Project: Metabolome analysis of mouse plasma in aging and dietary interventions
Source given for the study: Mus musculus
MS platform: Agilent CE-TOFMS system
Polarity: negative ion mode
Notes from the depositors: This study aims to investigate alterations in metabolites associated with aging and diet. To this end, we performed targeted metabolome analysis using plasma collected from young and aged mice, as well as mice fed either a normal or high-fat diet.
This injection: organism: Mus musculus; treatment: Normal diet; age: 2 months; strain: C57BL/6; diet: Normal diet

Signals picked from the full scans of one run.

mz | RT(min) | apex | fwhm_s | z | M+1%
60.166 | 12.55 | 6.8e3 | 5 | - | -
60.288 | 12.55 | 5.5e3 | 4 | - | -
62.067 | 12.55 | 1.5e3 | 6 | - | -
120.210 | 12.56 | 7.2e3 | 4 | - | -
60.328 | 12.56 | 5.1e3 | 7 | - | -
61.555 | 12.56 | 1.7e3 | 9 | - | -
121.278 | 12.57 | 2.1e3 | 9 | - | -
121.778 | 12.58 | 1.5e3 | 5 | - | -
120.587 | 12.59 | 3.5e3 | 5 | - | -
60.849 | 12.60 | 2.9e3 | 15 | - | -
60.908 | 12.60 | 2.6e3 | 5 | - | -
66.001 | 12.60 | 1.5e3 | 13 | - | -
121.406 | 12.61 | 1.9e3 | 7 | - | -
60.306 | 12.62 | 5.3e3 | 4 | - | -
61.336 | 12.63 | 2.1e3 | 6 | - | -
194.988 | 12.65 | 2.4e3 | 29 | - | -
106.021 | 12.67 | 1.7e3 | 5 | - | -
118.882 | 12.67 | 1.5e3 | 5 | - | -
72.993 | 12.67 | 1.5e3 | 36 | - | -
144.996 | 12.68 | 2.0e3 | 33 | - | -
65.998 | 12.68 | 1.5e3 | 19 | - | -
60.184 | 12.69 | 6.6e3 | 20 | - | -
58.972 | 12.69 | 4.7e3 | 7 | - | -
61.108 | 12.69 | 3.1e3 | 7 | - | -
123.994 | 12.70 | 1.8e3 | 6 | 3 | 35
58.528 | 12.71 | 2.8e3 | 5 | - | -
75.980 | 12.71 | 2.6e3 | 297 | - | -
61.783 | 12.72 | 1.5e3 | 9 | - | -
120.446 | 12.74 | 4.2e3 | 6 | - | -
59.918 | 12.75 | 8.0e3 | 4 | - | -
61.450 | 12.75 | 1.9e3 | 8 | - | -
92.694 | 12.76 | 1.4e3 | 4 | - | -
60.954 | 12.77 | 2.6e3 | 7 | - | -
106.021 | 12.77 | 1.8e3 | 11 | - | -
92.313 | 12.78 | 3.5e3 | 9 | - | -
124.036 | 12.78 | 2.3e3 | 10 | - | -
682.019 | 12.79 | 1.4e3 | 4 | - | -
92.649 | 12.80 | 1.6e3 | 6 | - | -
92.727 | 12.80 | 1.4e3 | 4 | - | -
118.325 | 12.81 | 2.1e3 | 5 | - | -
61.090 | 12.82 | 3.0e3 | 9 | - | -
118.034 | 12.82 | 1.7e3 | 7 | - | -
60.202 | 12.84 | 6.4e3 | 9 | - | -
58.704 | 12.84 | 4.2e3 | 7 | - | -
61.304 | 12.84 | 2.2e3 | 6 | - | -
60.890 | 12.85 | 2.6e3 | 8 | - | -
61.481 | 12.85 | 1.9e3 | 7 | - | -
118.933 | 12.86 | 1.8e3 | 10 | - | -
61.691 | 12.86 | 1.6e3 | 4 | - | -
120.184 | 12.87 | 7.3e3 | 11 | - | -
294.981 | 12.87 | 1.8e3 | 205 | - | -
123.992 | 12.88 | 2.0e3 | 13 | - | -
118.274 | 12.88 | 1.9e3 | 9 | - | -
121.586 | 12.88 | 1.6e3 | 6 | - | -
77.023 | 12.89 | 1.8e3 | 11 | - | -
92.705 | 12.89 | 1.5e3 | 9 | - | -
94.016 | 12.90 | 4.8e3 | 94 | - | -
60.564 | 12.90 | 3.8e3 | 6 | - | -
120.958 | 12.90 | 2.6e3 | 11 | - | -
121.528 | 12.90 | 1.7e3 | 4 | - | -
92.313 | 12.91 | 3.4e3 | 5 | - | -
92.660 | 12.91 | 1.6e3 | 5 | - | -
117.959 | 12.91 | 1.5e3 | 5 | - | -
59.923 | 12.92 | 7.8e3 | 6 | - | -
61.308 | 12.92 | 2.0e3 | 6 | - | -
150.048 | 12.92 | 1.4e3 | 11 | - | -
119.809 | 12.94 | 8.7e3 | 4 | - | -
194.984 | 12.94 | 2.3e3 | 5 | - | -
171.009 | 12.95 | 7.9e3 | 4 | - | -
60.356 | 12.96 | 4.9e3 | 4 | - | -
106.025 | 12.96 | 2.0e3 | 9 | - | -
120.306 | 12.98 | 4.8e3 | 5 | - | -
61.655 | 12.98 | 1.6e3 | 7 | - | -
119.732 | 12.99 | 1.0e4 | 5 | - | -
124.035 | 12.99 | 2.0e3 | 12 | - | -
118.085 | 12.99 | 2.0e3 | 5 | - | -
118.679 | 12.99 | 1.7e3 | 6 | - | -
120.651 | 13.01 | 3.4e3 | 9 | - | -
194.989 | 13.01 | 2.2e3 | 8 | - | -
61.756 | 13.01 | 1.6e3 | 4 | - | -
60.184 | 13.02 | 7.1e3 | 5 | - | -
92.162 | 13.02 | 6.1e3 | 4 | - | -
187.100 | 13.02 | 1.7e3 | 3 | - | -
65.997 | 13.02 | 1.6e3 | 26 | - | -
59.940 | 13.04 | 7.8e3 | 5 | - | -
121.406 | 13.04 | 2.0e3 | 4 | - | -
118.388 | 13.04 | 2.0e3 | 7 | - | -
682.020 | 13.04 | 1.6e3 | 19 | - | -
118.590 | 13.05 | 1.8e3 | 5 | - | -
61.545 | 13.05 | 1.7e3 | 8 | - | -
60.319 | 13.06 | 5.4e3 | 9 | - | -
61.190 | 13.07 | 2.3e3 | 6 | - | -
118.602 | 13.07 | 1.7e3 | 6 | - | -
118.970 | 13.08 | 1.7e3 | 5 | - | -
58.561 | 13.10 | 3.2e3 | 5 | - | -
60.845 | 13.10 | 2.8e3 | 7 | - | -
61.691 | 13.10 | 1.5e3 | 5 | - | -
60.229 | 13.11 | 6.3e3 | 5 | - | -
92.224 | 13.11 | 4.3e3 | 3 | - | -
58.602 | 13.11 | 3.5e3 | 9 | - | -
120.600 | 13.11 | 3.4e3 | 5 | - | -
118.261 | 13.12 | 1.9e3 | 6 | - | -
121.579 | 13.14 | 1.6e3 | 7 | - | -
60.899 | 13.15 | 2.7e3 | 9 | - | -
103.010 | 13.15 | 2.3e3 | 3 | - | -
150.043 | 13.16 | 1.5e3 | 7 | - | -
120.172 | 13.17 | 7.2e3 | 5 | - | -
94.992 | 13.17 | 1.9e3 | 13 | - | -
117.916 | 13.17 | 1.4e3 | 9 | - | -
61.408 | 13.18 | 2.0e3 | 8 | - | -
72.994 | 13.19 | 1.5e3 | 16 | - | -
61.874 | 13.19 | 1.5e3 | 7 | - | -
62.094 | 13.19 | 1.4e3 | 7 | - | -
194.984 | 13.20 | 2.2e3 | 6 | - | -
92.548 | 13.20 | 1.8e3 | 4 | - | -
60.138 | 13.21 | 8.7e3 | 6 | - | -
60.184 | 13.22 | 7.0e3 | 9 | - | -
106.021 | 13.22 | 1.8e3 | 12 | - | -
59.945 | 13.24 | 7.7e3 | 6 | - | -
92.313 | 13.24 | 3.3e3 | 8 | - | -
94.018 | 13.25 | 4.2e3 | 5 | - | -
121.432 | 13.25 | 1.9e3 | 16 | - | -
118.755 | 13.25 | 1.8e3 | 7 | - | -
92.162 | 13.26 | 5.8e3 | 10 | - | -
60.636 | 13.26 | 3.5e3 | 7 | - | -
61.090 | 13.27 | 3.2e3 | 7 | - | -
118.717 | 13.27 | 1.7e3 | 3 | - | -
118.654 | 13.27 | 1.6e3 | 7 | - | -
121.291 | 13.28 | 2.2e3 | 5 | - | -
94.991 | 13.28 | 1.9e3 | 5 | - | -
60.166 | 13.29 | 7.3e3 | 11 | - | -
94.015 | 13.29 | 4.1e3 | 5 | - | -
118.463 | 13.29 | 2.0e3 | 9 | - | -
61.573 | 13.29 | 1.7e3 | 6 | - | -
120.728 | 13.31 | 3.1e3 | 7 | - | -
121.611 | 13.31 | 1.6e3 | 6 | - | -
61.705 | 13.31 | 1.5e3 | 5 | - | -
118.933 | 13.33 | 1.9e3 | 11 | - | -
92.660 | 13.33 | 1.5e3 | 4 | - | -
121.393 | 13.34 | 1.9e3 | 8 | - | -
134.043 | 13.35 | 2.8e3 | 57 | - | -
61.472 | 13.35 | 1.9e3 | 10 | - | -
682.022 | 13.35 | 1.5e3 | 10 | - | -
120.638 | 13.36 | 3.3e3 | 5 | - | -
123.989 | 13.36 | 1.8e3 | 3 | - | -
62.057 | 13.36 | 1.5e3 | 9 | - | -
58.816 | 13.37 | 4.2e3 | 5 | - | -
121.226 | 13.37 | 2.2e3 | 5 | - | -
120.172 | 13.38 | 7.2e3 | 7 | - | -
124.035 | 13.38 | 2.1e3 | 19 | - | -
118.299 | 13.38 | 2.0e3 | 6 | - | -
60.121 | 13.39 | 9.0e3 | 3 | - | -
60.527 | 13.39 | 4.1e3 | 9 | - | -
94.992 | 13.39 | 1.8e3 | 5 | - | -
103.005 | 13.40 | 1.9e3 | 107 | - | -
60.808 | 13.41 | 3.0e3 | 5 | - | -
121.361 | 13.41 | 2.0e3 | 5 | - | -
106.025 | 13.41 | 1.7e3 | 15 | - | -
120.766 | 13.44 | 2.9e3 | 5 | - | -
137.047 | 13.44 | 2.1e3 | 43 | - | -
118.192 | 13.44 | 2.0e3 | 5 | - | -
121.457 | 13.44 | 1.8e3 | 5 | - | -
682.028 | 13.45 | 1.6e3 | 4 | - | -
60.446 | 13.46 | 4.5e3 | 7 | - | -
91.037 | 13.46 | 2.9e3 | 9 | - | -
92.419 | 13.46 | 2.6e3 | 4 | - | -
118.653 | 13.46 | 1.9e3 | 7 | - | -
117.952 | 13.46 | 1.7e3 | 6 | - | -
150.048 | 13.46 | 1.6e3 | 21 | - | -
58.971 | 13.47 | 4.6e3 | 3 | - | -
91.004 | 13.47 | 4.6e3 | 107 | - | -
92.269 | 13.47 | 3.6e3 | 5 | - | -
61.117 | 13.47 | 2.7e3 | 7 | - | -
60.184 | 13.48 | 6.9e3 | 23 | - | -
61.353 | 13.48 | 2.0e3 | 7 | - | -
164.055 | 13.48 | 1.9e3 | 391 | - | -
92.224 | 13.49 | 4.4e3 | 6 | - | -
121.143 | 13.49 | 2.7e3 | 5 | - | -
194.988 | 13.49 | 2.4e3 | 14 | - | -
118.122 | 13.49 | 1.9e3 | 5 | - | -
118.539 | 13.49 | 1.8e3 | 7 | - | -
118.761 | 13.49 | 1.7e3 | 6 | - | -
150.043 | 13.49 | 1.4e3 | 5 | - | -
60.378 | 13.50 | 4.8e3 | 5 | - | -
58.941 | 13.50 | 4.5e3 | 5 | - | -
60.781 | 13.50 | 3.1e3 | 5 | - | -
77.996 | 13.51 | 4.5e3 | 71 | - | -
61.322 | 13.51 | 2.2e3 | 5 | - | -
61.089 | 13.53 | 3.2e3 | 22 | - | -
121.291 | 13.53 | 2.2e3 | 6 | - | -
666.024 | 13.53 | 1.5e3 | 107 | - | -
94.992 | 13.54 | 1.8e3 | 5 | - | -
119.968 | 13.55 | 6.6e3 | 9 | - | -
118.223 | 13.55 | 1.9e3 | 5 | - | -
118.628 | 13.55 | 1.8e3 | 7 | - | -
120.849 | 13.56 | 2.6e3 | 5 | - | -
117.971 | 13.56 | 1.6e3 | 3 | - | -
61.911 | 13.56 | 1.5e3 | 10 | - | -
682.021 | 13.57 | 1.4e3 | 13 | - | -
106.021 | 13.59 | 1.9e3 | 11 | - | -
94.015 | 13.60 | 4.4e3 | 9 | - | -
94.995 | 13.60 | 1.6e3 | 9 | - | -
60.627 | 13.61 | 3.5e3 | 7 | - | -
61.290 | 13.61 | 2.2e3 | 7 | - | -
682.030 | 13.61 | 1.5e3 | 5 | - | -
120.281 | 13.64 | 5.4e3 | 5 | - | -
92.190 | 13.64 | 5.0e3 | 6 | - | -
58.776 | 13.65 | 4.0e3 | 4 | - | -
194.983 | 13.65 | 2.4e3 | 11 | - | -
118.046 | 13.65 | 1.9e3 | 4 | - | -
118.381 | 13.65 | 1.9e3 | 3 | - | -
118.135 | 13.65 | 1.9e3 | 8 | - | -
60.545 | 13.66 | 3.8e3 | 4 | - | -
91.036 | 13.66 | 1.7e3 | 7 | - | -
92.162 | 13.67 | 5.8e3 | 5 | - | -
118.071 | 13.67 | 1.9e3 | 11 | - | -
61.691 | 13.67 | 1.6e3 | 11 | - | -
77.023 | 13.67 | 1.5e3 | 18 | - | -
150.048 | 13.67 | 1.4e3 | 26 | - | -
229.012 | 13.68 | 8.4e3 | 3 | - | -
61.646 | 13.68 | 1.6e3 | 12 | - | -
60.166 | 13.69 | 6.7e3 | 11 | - | -
60.369 | 13.69 | 4.8e3 | 4 | - | -
60.727 | 13.69 | 3.1e3 | 4 | - | -
121.226 | 13.69 | 2.4e3 | 5 | - | -
152.063 | 13.69 | 1.7e3 | 5 | - | -
60.437 | 13.70 | 4.4e3 | 7 | - | -
121.252 | 13.70 | 2.1e3 | 9 | - | -
121.393 | 13.70 | 1.9e3 | 6 | - | -
123.989 | 13.70 | 1.7e3 | 5 | - | -
120.172 | 13.71 | 7.0e3 | 10 | - | -
60.799 | 13.71 | 2.8e3 | 6 | - | -
101.026 | 13.71 | 1.8e3 | 5 | - | -
73.030 | 13.71 | 1.7e3 | 97 | - | -
124.040 | 13.73 | 2.2e3 | 13 | - | -
125.006 | 13.74 | 1.6e3 | 9 | - | -
187.039 | 13.75 | 9.6e3 | 13 | - | -
186.041 | 13.75 | 3.0e3 | 11 | - | -
89.403 | 13.75 | 2.6e3 | 4 | - | -
92.313 | 13.78 | 3.4e3 | 9 | - | -
118.869 | 13.78 | 1.5e3 | 7 | - | -
710.050 | 13.79 | 5.4e3 | 16 | 1 | 24
91.030 | 13.79 | 4.1e3 | 15 | - | -
121.445 | 13.79 | 1.8e3 | 5 | - | -
61.833 | 13.80 | 1.4e3 | 5 | - | -
135.032 | 13.82 | 3.1e3 | 19 | - | -
106.025 | 13.82 | 1.7e3 | 8 | - | -
181.063 | 13.83 | 1.7e3 | 8 | - | -
61.774 | 13.84 | 1.4e3 | 5 | - | -
72.993 | 13.85 | 1.4e3 | 26 | - | -
62.028 | 13.86 | 2.4e3 | 7 | - | -
118.539 | 13.86 | 1.8e3 | 5 | - | -
121.143 | 13.87 | 2.6e3 | 5 | - | -
120.990 | 13.87 | 2.3e3 | 5 | - | -
106.021 | 13.87 | 1.8e3 | 9 | - | -
123.985 | 13.87 | 1.6e3 | 5 | 3 | 39
152.063 | 13.87 | 1.5e3 | 3 | - | -
92.268 | 13.88 | 3.8e3 | 5 | - | -
194.988 | 13.88 | 2.3e3 | 17 | - | -
58.971 | 13.89 | 4.2e3 | 7 | - | -
58.937 | 13.90 | 4.6e3 | 3 | - | -
118.692 | 13.90 | 1.7e3 | 15 | - | -
119.988 | 13.93 | 6.1e3 | 7 | - | -
120.517 | 13.93 | 3.6e3 | 5 | - | -
120.280 | 13.94 | 5.5e3 | 9 | - | -
60.908 | 13.94 | 2.6e3 | 11 | - | -
124.040 | 13.94 | 2.1e3 | 7 | - | -
121.483 | 13.94 | 1.7e3 | 7 | - | -
120.951 | 13.95 | 2.4e3 | 7 | - | -
121.201 | 13.96 | 2.4e3 | 4 | - | -
118.400 | 13.96 | 2.0e3 | 5 | - | -
118.363 | 13.96 | 2.0e3 | 6 | - | -
60.351 | 13.97 | 4.8e3 | 6 | - | -
92.190 | 13.98 | 4.8e3 | 5 | - | -
61.573 | 13.98 | 1.6e3 | 5 | - | -
61.090 | 13.99 | 3.2e3 | 11 | - | -
121.188 | 13.99 | 2.3e3 | 8 | - | -
61.472 | 13.99 | 1.6e3 | 5 | - | -
123.990 | 13.99 | 1.4e3 | 3 | - | -
60.184 | 14.03 | 6.7e3 | 24 | - | -
62.028 | 14.03 | 2.3e3 | 6 | - | -
58.972 | 14.04 | 4.4e3 | 5 | - | -
94.995 | 14.04 | 1.5e3 | 10 | - | -
92.291 | 14.05 | 3.7e3 | 12 | - | -
120.888 | 14.05 | 2.5e3 | 7 | - | -
121.676 | 14.05 | 1.5e3 | 3 | - | -
92.380 | 14.06 | 3.0e3 | 5 | - | -
60.799 | 14.07 | 3.0e3 | 11 | - | -
144.991 | 14.07 | 1.9e3 | 9 | - | -
118.666 | 14.07 | 1.9e3 | 7 | - | -
92.146 | 14.08 | 1.1e4 | 8 | - | -
60.166 | 14.08 | 6.8e3 | 23 | - | -
122.041 | 14.08 | 2.7e3 | 7 | - | -
120.971 | 14.08 | 2.5e3 | 5 | - | -
121.213 | 14.08 | 2.5e3 | 6 | - | -
150.043 | 14.08 | 1.5e3 | 17 | - | -
65.999 | 14.08 | 1.5e3 | 13 | - | -
123.989 | 14.09 | 1.9e3 | 6 | - | -
58.727 | 14.10 | 4.2e3 | 11 | - | -
60.482 | 14.10 | 4.2e3 | 5 | - | -
58.669 | 14.12 | 4.1e3 | 7 | - | -
118.179 | 14.12 | 2.0e3 | 3 | - | -
92.660 | 14.12 | 1.5e3 | 7 | - | -
59.954 | 14.13 | 7.4e3 | 5 | - | -
120.281 | 14.13 | 5.2e3 | 9 | - | -
58.474 | 14.13 | 1.8e3 | 6 | - | -
118.489 | 14.13 | 1.8e3 | 8 | - | -
137.047 | 14.14 | 1.9e3 | 9 | - | -
118.628 | 14.14 | 1.9e3 | 4 | - | -
61.577 | 14.14 | 1.6e3 | 7 | - | -
118.084 | 14.15 | 1.8e3 | 9 | - | -
92.268 | 14.16 | 4.0e3 | 6 | - | -
60.836 | 14.17 | 2.7e3 | 5 | - | -
60.872 | 14.17 | 2.7e3 | 4 | - | -
58.941 | 14.19 | 4.6e3 | 5 | - | -
118.558 | 14.19 | 1.9e3 | 7 | - | -
61.436 | 14.19 | 1.8e3 | 7 | - | -
153.020 | 14.19 | 1.8e3 | 9 | - | -
60.663 | 14.20 | 3.2e3 | 6 | - | -
60.944 | 14.22 | 2.5e3 | 7 | - | -
62.031 | 14.22 | 2.4e3 | 6 | - | -
60.337 | 14.23 | 5.2e3 | 7 | - | -
58.624 | 14.23 | 3.7e3 | 6 | - | -
118.692 | 14.24 | 1.6e3 | 5 | - | -
121.676 | 14.26 | 1.5e3 | 9 | - | -
121.329 | 14.27 | 2.0e3 | 5 | - | -
118.356 | 14.28 | 1.9e3 | 10 | - | -
121.753 | 14.29 | 1.5e3 | 5 | - | -
60.166 | 14.30 | 6.9e3 | 13 | - | -
92.336 | 14.30 | 3.3e3 | 8 | - | -
120.498 | 14.32 | 3.9e3 | 5 | - | -
94.991 | 14.32 | 1.9e3 | 7 | - | -
118.958 | 14.32 | 1.7e3 | 10 | - | -
137.037 | 14.33 | 2.1e3 | 9 | - | -
118.552 | 14.33 | 1.8e3 | 9 | - | -
118.768 | 14.33 | 1.6e3 | 9 | - | -
60.836 | 14.34 | 2.8e3 | 3 | - | -
60.382 | 14.36 | 5.0e3 | 6 | - | -
60.477 | 14.36 | 4.1e3 | 7 | - | -
60.813 | 14.36 | 2.7e3 | 5 | - | -
121.291 | 14.36 | 2.1e3 | 8 | - | -
106.024 | 14.36 | 1.9e3 | 11 | - | -
61.646 | 14.36 | 1.6e3 | 6 | - | -
120.856 | 14.37 | 2.7e3 | 5 | - | -
59.922 | 14.39 | 7.9e3 | 14 | - | -
58.869 | 14.39 | 4.1e3 | 4 | - | -
92.302 | 14.39 | 3.5e3 | 3 | - | -
121.175 | 14.41 | 2.4e3 | 5 | - | -
123.993 | 14.41 | 1.9e3 | 17 | - | -
120.798 | 14.42 | 2.9e3 | 5 | - | -
194.989 | 14.42 | 2.3e3 | 7 | - | -
61.472 | 14.42 | 1.8e3 | 9 | - | -
58.704 | 14.43 | 4.2e3 | 6 | - | -
61.879 | 14.43 | 1.5e3 | 7 | - | -
92.672 | 14.43 | 1.4e3 | 8 | - | -
120.536 | 14.44 | 3.8e3 | 4 | - | -
61.587 | 14.44 | 1.8e3 | 5 | - | -
119.720 | 14.45 | 1.0e4 | 8 | - | -
60.184 | 14.46 | 6.8e3 | 19 | - | -
120.581 | 14.46 | 3.4e3 | 4 | - | -
61.408 | 14.46 | 1.9e3 | 9 | - | -
118.907 | 14.46 | 1.8e3 | 6 | - | -
144.995 | 14.47 | 2.0e3 | 27 | - | -
120.619 | 14.48 | 3.6e3 | 5 | - | -
61.153 | 14.48 | 2.4e3 | 5 | - | -
61.190 | 14.48 | 2.4e3 | 5 | - | -
118.653 | 14.48 | 1.8e3 | 5 | - | -
682.021 | 14.48 | 1.7e3 | 29 | - | -
59.778 | 14.49 | 1.1e4 | 9 | - | -
59.949 | 14.49 | 7.6e3 | 7 | - | -
120.383 | 14.49 | 4.4e3 | 5 | - | -
115.038 | 14.49 | 2.2e3 | 11 | - | -
118.971 | 14.49 | 1.7e3 | 11 | - | -
120.459 | 14.51 | 3.9e3 | 6 | - | -
60.944 | 14.52 | 2.7e3 | 5 | - | -
194.984 | 14.52 | 2.6e3 | 45 | - | -
61.669 | 14.53 | 1.6e3 | 3 | - | -
94.016 | 14.54 | 4.9e3 | 178 | - | -
60.166 | 14.56 | 6.8e3 | 4 | - | -
92.291 | 14.56 | 3.5e3 | 7 | - | -
121.676 | 14.56 | 1.6e3 | 5 | - | -
124.035 | 14.57 | 2.0e3 | 12 | - | -
144.991 | 14.57 | 1.9e3 | 6 | - | -
92.224 | 14.58 | 4.6e3 | 9 | - | -
62.031 | 14.58 | 2.8e3 | 12 | - | -
106.021 | 14.58 | 2.1e3 | 17 | - | -
118.299 | 14.58 | 2.0e3 | 5 | - | -
119.955 | 14.59 | 6.8e3 | 12 | - | -
58.740 | 14.59 | 4.1e3 | 5 | - | -
61.838 | 14.59 | 1.6e3 | 6 | - | -
60.745 | 14.61 | 3.2e3 | 9 | - | -
94.991 | 14.62 | 2.0e3 | 40 | - | -
188.984 | 14.62 | 1.6e3 | 9 | - | -
118.933 | 14.63 | 1.8e3 | 7 | - | -
118.097 | 14.63 | 1.8e3 | 6 | - | -
92.593 | 14.63 | 1.6e3 | 7 | - | -
117.966 | 14.63 | 1.6e3 | 7 | - | -
120.173 | 14.65 | 7.2e3 | 19 | - | -
60.446 | 14.65 | 4.3e3 | 6 | - | -
118.628 | 14.65 | 1.8e3 | 4 | - | -
